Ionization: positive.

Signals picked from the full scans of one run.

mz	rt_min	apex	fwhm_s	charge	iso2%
124.957	5.17	5.1e0	10	-	-
639.194	5.18	3.2e1	3	-	-
158.005	5.18	1.7e1	5	-	-
102.096	5.18	6.1e0	6	-	-
112.518	5.18	4.1e0	4	-	-
100.010	5.18	3.0e0	5	-	-
130.007	5.22	9.0e0	3	-	-
409.143	5.22	3.0e0	6	-	-
100.508	5.23	1.6e1	8	-	-
111.985	5.23	1.6e1	15	-	-
155.001	5.23	1.4e1	4	-	-
110.018	5.23	1.6e1	8	-	-
741.216	5.23	1.2e1	5	-	-
112.958	5.23	1.1e1	4	-	-
158.001	5.25	1.9e1	4	-	-
112.013	5.27	2.3e1	8	-	-
112.520	5.27	5.9e0	5	-	-
113.017	5.27	5.1e0	3	-	-
522.251	5.29	1.6e1	5	-	-
633.083	5.29	2.2e1	4	-	-
831.193	5.29	8.1e0	3	-	-
114.969	5.29	7.1e0	6	-	-
117.963	5.29	4.1e0	3	-	-
153.011	5.29	3.0e0	3	-	-
830.178	5.30	3.0e1	5	-	-
114.976	5.30	9.5e0	3	-	-
469.038	5.30	8.1e0	5	-	-
589.081	5.31	1.3e1	4	-	-
496.941	5.31	4.1e0	4	-	-
102.014	5.32	1.0e1	8	-	-
186.961	5.33	3.1e1	3	-	-
214.177	5.33	2.7e1	6	-	-
115.963	5.33	1.2e1	5	-	-
117.940	5.33	6.1e0	4	-	-
802.226	5.34	4.1e0	3	-	-
112.018	5.34	2.0e1	3	-	-
195.142	5.36	1.1e1	3	-	-
171.993	5.38	1.4e1	5	-	-
139.983	5.39	9.1e0	4	-	-
115.967	5.40	1.5e1	3	-	-
114.972	5.40	1.1e1	6	-	-
129.951	5.40	3.0e0	2	-	-
117.935	5.40	8.3e0	6	-	-
102.096	5.40	3.0e0	5	-	-
110.020	5.41	1.8e1	16	-	-
193.089	5.42	2.0e0	4	-	-
149.964	5.43	5.1e0	5	-	-
659.202	5.45	3.5e1	5	-	-
641.195	5.45	7.1e0	4	-	-
149.948	5.46	7.1e0	5	-	-
112.017	5.47	2.2e1	10	-	-
741.194	5.47	1.4e1	4	-	-
141.006	5.47	4.1e0	3	-	-
314.902	5.47	3.0e0	4	-	-
744.219	5.48	2.7e1	4	-	-
184.987	5.48	9.3e0	8	-	-
111.981	5.49	2.1e1	7	-	-
127.970	5.50	4.1e0	9	-	-
100.959	5.50	2.0e0	5	-	-
745.211	5.51	3.1e1	4	-	-
510.151	5.51	4.1e0	3	-	-
303.877	5.51	3.0e0	4	-	-
771.190	5.51	1.8e1	4	-	-
137.990	5.51	6.1e0	6	-	-
719.217	5.52	3.3e1	4	-	-
963.277	5.52	8.1e0	4	-	-
688.224	5.52	5.1e0	3	-	-
131.968	5.53	7.3e0	3	-	-
715.184	5.54	1.6e1	3	-	-
102.011	5.54	7.1e0	4	-	-
208.949	5.54	5.1e0	3	-	-
182.978	5.55	1.4e1	7	-	-
117.936	5.55	8.1e0	3	-	-
236.171	5.55	5.1e0	3	-	-
165.124	5.56	2.0e0	4	-	-
155.974	5.56	4.1e0	4	-	-
110.016	5.58	1.4e1	10	-	-
1317.335	5.59	2.0e0	4	-	-
111.519	5.61	9.1e0	4	-	-
102.094	5.61	8.1e0	9	-	-
648.178	5.61	2.0e0	3	-	-
126.963	5.61	9.3e0	3	-	-
130.008	5.62	7.4e0	5	-	-
719.220	5.63	3.0e1	4	-	-
491.104	5.63	7.1e0	5	-	-
102.036	5.63	4.1e0	6	-	-
238.937	5.63	2.0e0	5	-	-
171.994	5.64	1.4e1	8	-	-
390.149	5.64	2.0e0	4	-	-
204.967	5.66	5.1e0	5	-	-
385.106	5.66	3.0e0	6	-	-
100.506	5.67	1.1e1	5	-	-
102.088	5.67	8.1e0	4	-	-
140.992	5.67	6.1e0	3	-	-
112.017	5.67	2.3e1	9	-	-
241.891	5.67	8.1e0	4	-	-
116.978	5.67	3.0e0	7	-	-
115.969	5.68	1.9e1	7	-	-
691.812	5.68	3.0e0	2	-	-
938.864	5.68	2.0e0	2	-	-
139.989	5.69	8.1e0	7	-	-
147.970	5.69	5.1e0	4	-	-
100.512	5.70	1.2e1	3	-	-
515.246	5.70	8.1e0	3	-	-
113.015	5.70	8.1e0	3	-	-
949.287	5.70	4.1e0	3	-	-
111.981	5.71	1.9e1	6	-	-
110.019	5.72	1.8e1	13	-	-
171.994	5.72	1.6e1	4	-	-
661.148	5.72	2.0e0	3	-	-
772.220	5.73	2.0e1	3	-	-
115.963	5.73	1.5e1	6	-	-
285.186	5.73	7.1e0	3	-	-
169.980	5.75	2.2e1	4	-	-
145.929	5.75	1.1e1	5	-	-
207.159	5.75	1.0e1	5	-	-
1119.313	5.75	2.0e0	5	-	-
121.961	5.76	2.0e0	3	-	-
110.524	5.78	4.5e0	6	-	-
145.937	5.78	1.3e1	5	-	-
156.969	5.79	1.2e1	6	-	-
154.996	5.80	1.6e1	13	-	-
112.518	5.80	8.1e0	6	-	-
117.938	5.81	7.1e0	5	-	-
143.042	5.81	4.3e0	3	-	-
130.012	5.82	7.1e0	3	-	-
745.194	5.82	5.2e0	3	-	-
169.983	5.84	2.1e1	6	-	-
114.972	5.84	1.2e1	9	-	-
102.099	5.84	4.1e0	4	-	-
169.973	5.84	1.1e1	4	-	-
1293.728	5.84	4.1e0	3	-	-
158.009	5.86	1.7e1	2	-	-
557.171	5.86	1.6e1	3	-	-
102.125	5.86	5.1e0	6	-	-
124.957	5.86	4.1e0	5	-	-
142.988	5.86	3.9e0	5	-	-
761.236	5.87	1.2e1	5	-	-
115.968	5.89	1.7e1	11	-	-
241.883	5.89	1.2e1	5	-	-
121.025	5.89	1.1e1	5	-	-
117.964	5.90	4.2e0	6	-	-
100.510	5.92	1.3e1	12	-	-
145.933	5.93	1.5e1	6	-	-
1485.999	5.94	3.0e0	4	-	-
1137.171	5.95	6.1e0	5	-	-
112.958	5.99	1.2e1	5	-	-
149.958	5.99	8.1e0	5	-	-
126.962	5.99	5.1e0	6	-	-
115.967	6.00	1.3e1	7	-	-
1285.513	6.00	7.1e0	3	-	-
111.515	6.01	8.0e0	4	-	-
699.198	6.02	2.6e1	5	-	-
631.162	6.02	1.4e1	3	-	-
117.960	6.02	8.0e0	5	-	-
1310.438	6.03	7.1e0	4	-	-
142.963	6.03	5.1e0	5	-	-
659.200	6.04	2.8e1	5	-	-
159.968	6.04	1.2e1	3	-	-
171.997	6.05	1.4e1	7	-	-
126.966	6.05	5.1e0	6	-	-
775.199	6.05	2.4e1	3	-	-
139.025	6.05	4.1e0	5	-	-
102.029	6.06	1.0e1	4	-	-
111.984	6.07	2.0e1	4	-	-
145.927	6.07	1.2e1	7	-	-
176.969	6.07	6.8e0	4	-	-
775.215	6.08	2.3e1	2	-	-
100.510	6.08	1.5e1	6	-	-
114.973	6.09	1.3e1	5	-	-
111.523	6.11	7.9e0	3	-	-
114.976	6.13	1.0e1	4	-	-
113.015	6.13	5.1e0	6	-	-
100.506	6.16	1.2e1	3	-	-
139.991	6.16	1.2e1	10	-	-
115.968	6.16	2.3e1	5	-	-
182.975	6.16	1.3e1	4	-	-
156.968	6.18	1.7e1	8	-	-
178.986	6.19	3.0e0	3	-	-
1323.649	6.19	3.0e0	4	-	-
879.767	6.20	2.0e0	5	-	-
154.994	6.21	1.4e1	4	-	-
236.939	6.21	9.1e0	4	-	-
321.897	6.21	3.0e0	4	-	-
137.991	6.22	9.9e0	5	-	-
660.186	6.22	4.1e0	3	-	-
160.968	6.22	4.1e0	4	-	-
109.023	6.22	3.0e0	3	-	-
342.308	6.23	1.9e1	5	-	-
102.090	6.24	5.1e0	4	-	-
112.018	6.25	3.3e1	22	-	-
111.518	6.25	9.1e0	5	-	-
176.978	6.25	7.1e0	3	-	-
227.021	6.25	6.1e0	5	-	-
689.214	6.27	1.4e1	5	-	-
236.942	6.27	1.1e1	3	-	-
117.963	6.27	8.3e0	5	-	-
182.986	6.28	1.3e1	3	-	-
111.524	6.28	7.1e0	3	-	-
112.521	6.29	8.1e0	4	-	-
142.968	6.29	6.1e0	3	-	-
113.014	6.29	6.1e0	3	-	-
481.315	6.31	1.7e1	6	-	-
160.961	6.31	5.1e0	4	-	-
102.126	6.31	3.0e0	3	-	-
199.987	6.33	6.3e0	5	-	-
889.296	6.33	2.0e0	4	-	-
143.959	6.33	8.6e0	5	-	-
159.966	6.34	1.5e1	3	-	-
457.112	6.34	1.2e1	4	-	-
1572.263	6.34	3.0e0	4	-	-
137.961	6.35	4.1e0	4	-	-
195.923	6.35	3.7e0	4	-	-
138.979	6.36	7.1e0	4	-	-
1048.227	6.36	4.1e0	3	-	-
101.507	6.36	4.1e0	5	-	-
158.003	6.38	2.1e1	7	-	-
126.965	6.38	5.1e0	6	-	-
154.986	6.38	2.1e1	6	-	-
169.977	6.38	1.9e1	5	-	-
115.964	6.38	1.9e1	5	-	-
547.286	6.38	1.4e1	5	-	-
176.974	6.39	8.1e0	3	-	-
558.178	6.39	7.1e0	3	-	-
182.982	6.40	1.4e1	5	-	-
186.955	6.45	3.7e1	5	-	-
111.523	6.45	1.2e1	3	-	-
129.960	6.45	6.1e0	3	-	-
143.043	6.45	5.1e0	5	-	-
201.011	6.46	9.1e0	5	-	-
1057.287	6.46	2.0e0	5	-	-
110.019	6.47	3.2e1	12	-	-
115.963	6.47	1.6e1	4	-	-
143.963	6.47	1.0e1	3	-	-
124.954	6.47	3.0e0	3	-	-
158.000	6.48	1.7e1	3	-	-
112.961	6.48	1.2e1	4	-	-
145.932	6.49	1.3e1	10	-	-
1704.880	6.49	2.0e0	4	-	-
111.982	6.50	2.2e1	6	-	-
115.967	6.52	1.6e1	10	-	-
102.096	6.54	8.1e0	4	-	-
133.103	6.54	3.0e0	4	-	-
769.301	6.54	3.0e0	3	-	-
423.218	6.54	2.0e0	4	-	-
158.006	6.55	1.6e1	5	-	-
171.993	6.55	1.6e1	6	-	-
258.887	6.55	1.2e1	2	-	-
143.964	6.55	8.1e0	5	-	-
113.015	6.55	6.1e0	5	-	-
112.969	6.56	1.9e1	2	-	-
112.517	6.56	5.9e0	4	-	-
271.906	6.56	3.0e0	5	-	-
207.983	6.56	2.0e0	5	-	-
159.968	6.57	1.5e1	8	-	-
303.893	6.57	8.8e0	5	-	-
114.972	6.58	8.1e0	5	-	-
453.762	6.59	2.0e0	4	-	-
139.996	6.60	9.6e0	6	-	-
567.322	6.60	5.1e0	5	-	-
117.957	6.61	7.0e0	5	-	-
557.171	6.61	2.0e0	5	-	-
102.016	6.62	8.4e0	4	-	-
159.963	6.63	1.5e1	12	-	-
111.985	6.64	2.3e1	11	-	-
275.886	6.65	8.4e0	6	-	-
100.511	6.66	2.0e1	10	-	-
156.967	6.66	1.3e1	3	-	-
111.519	6.66	1.0e1	6	-	-
115.965	6.66	1.8e1	5	-	-
116.977	6.66	3.0e0	4	-	-
171.997	6.67	1.2e1	4	-	-
101.011	6.67	3.0e0	9	-	-
258.889	6.69	8.1e0	4	-	-
158.001	6.71	1.9e1	4	-	-
185.997	6.71	4.9e0	3	-	-
117.929	6.72	5.1e0	4	-	-
126.961	6.73	1.0e1	8	-	-
114.970	6.74	1.2e1	9	-	-
131.977	6.75	6.1e0	6	-	-
147.934	6.75	3.0e0	6	-	-
110.018	6.76	1.9e1	4	-	-
112.959	6.77	1.1e1	4	-	-
199.994	6.77	5.1e0	4	-	-
303.877	6.77	6.0e0	5	-	-
115.963	6.78	1.5e1	5	-	-
154.990	6.79	2.5e1	4	-	-
111.986	6.79	1.9e1	5	-	-
100.511	6.79	1.2e1	5	-	-
124.960	6.79	7.1e0	4	-	-
102.093	6.79	7.1e0	8	-	-
143.953	6.80	9.1e0	6	-	-
111.981	6.81	2.9e1	6	-	-
155.971	6.81	3.6e0	3	-	-
110.018	6.82	2.2e1	7	-	-
139.992	6.82	1.4e1	5	-	-
102.130	6.82	3.0e0	9	-	-
158.005	6.83	1.7e1	8	-	-
100.510	6.83	1.4e1	7	-	-
137.991	6.83	6.1e0	5	-	-
113.016	6.83	5.1e0	4	-	-
101.507	6.86	4.1e0	4	-	-
160.977	6.87	3.0e0	3	-	-
125.967	6.89	6.1e0	7	-	-
111.519	6.90	1.2e1	8	-	-
158.001	6.92	1.1e1	3	-	-
154.992	6.93	2.3e1	3	-	-
114.971	6.93	1.1e1	8	-	-
129.954	6.93	8.1e0	4	-	-
130.004	6.93	6.5e0	7	-	-
141.000	6.93	6.1e0	5	-	-
110.019	6.95	3.0e1	29	-	-
258.894	6.95	1.1e1	5	-	-
131.972	6.95	7.1e0	6	-	-
110.520	6.95	5.1e0	10	-	-
139.991	6.96	2.2e1	5	-	-
115.971	6.96	1.5e1	11	-	-
130.009	6.96	8.1e0	5	-	-
102.013	6.99	8.1e0	4	-	-
112.958	6.99	1.8e1	9	-	-
159.964	7.00	1.7e1	6	-	-
111.984	7.02	2.1e1	3	-	-
158.007	7.02	2.1e1	6	-	-
139.022	7.04	4.1e0	4	-	-
112.516	7.04	6.1e0	11	-	-
115.966	7.05	1.7e1	8	-	-
202.975	7.05	3.0e0	5	-	-
156.976	7.06	1.3e1	3	-	-
112.521	7.06	7.6e0	5	-	-
137.965	7.06	6.1e0	4	-	-
645.292	7.06	2.0e0	3	-	-
113.014	7.07	1.0e1	4	-	-
146.976	7.07	7.1e0	4	-	-
102.092	7.09	7.1e0	8	-	-
111.520	7.10	1.3e1	5	-	-
236.943	7.10	5.1e0	5	-	-
187.955	7.10	3.0e0	5	-	-
149.022	7.11	3.0e0	7	-	-
116.988	7.11	2.0e0	4	-	-
267.075	7.12	1.2e1	4	-	-
549.101	7.12	3.0e0	5	-	-
383.159	7.13	3.1e1	3	-	-
135.115	7.13	7.1e0	4	-	-
374.268	7.13	4.1e0	4	-	-
111.986	7.14	2.1e1	8	-	-
149.133	7.15	1.6e1	4	-	-
158.006	7.16	1.7e1	5	-	-
100.509	7.16	1.5e1	17	-	-
163.042	7.16	8.4e0	5	-	-
362.135	7.16	5.1e0	6	-	-
485.110	7.18	4.1e0	4	-	-
213.896	7.18	3.0e0	5	-	-
143.961	7.19	1.1e1	4	-	-
145.934	7.20	1.5e1	3	-	-
195.140	7.21	2.1e1	4	-	-
171.156	7.21	4.1e0	6	-	-
114.018	7.21	2.0e0	4	-	-
130.006	7.23	9.1e0	4	-	-
236.940	7.23	8.1e0	7	-	-
103.960	7.23	2.0e0	5	-	-
145.926	7.24	1.3e1	4	-	-
195.916	7.24	5.1e0	5	-	-
112.957	7.25	1.3e1	9	-	-
241.884	7.26	1.5e1	6	-	-
102.094	7.26	7.9e0	4	-	-
135.080	7.26	4.1e0	4	-	-
158.001	7.26	1.8e1	7	-	-
114.974	7.26	1.2e1	9	-	-
242.890	7.27	4.1e0	3	-	-
145.979	7.27	3.0e0	4	-	-
115.963	7.28	1.9e1	7	-	-
113.016	7.28	6.1e0	4	-	-
111.982	7.29	2.1e1	10	-	-
147.969	7.29	4.1e0	5	-	-
139.986	7.30	1.7e1	5	-	-
111.517	7.30	1.6e1	3	-	-
142.966	7.30	9.2e0	3	-	-
156.970	7.31	1.5e1	9	-	-
112.518	7.31	8.1e0	12	-	-
125.965	7.31	4.1e0	5	-	-
258.888	7.32	1.5e1	5	-	-
100.955	7.33	3.0e0	4	-	-
245.882	7.35	3.0e0	5	-	-
223.992	7.36	6.1e0	4	-	-
432.119	7.36	3.1e0	5	-	-
226.186	7.37	6.1e0	4	-	-
154.994	7.37	2.2e1	11	-	-
100.019	7.38	5.1e0	3	-	-
1714.663	7.38	2.0e0	4	-	-
112.019	7.39	2.9e1	7	-	-
159.971	7.40	1.7e1	6	-	-
158.004	7.40	1.2e1	3	-	-
153.995	7.40	4.1e0	6	-	-
144.978	7.41	7.4e0	3	-	-
117.963	7.41	6.1e0	3	-	-
126.951	7.41	4.1e0	5	-	-
113.017	7.42	1.2e1	3	-	-
139.985	7.42	2.3e1	7	-	-
259.891	7.42	3.0e0	7	-	-
258.891	7.43	1.0e1	7	-	-
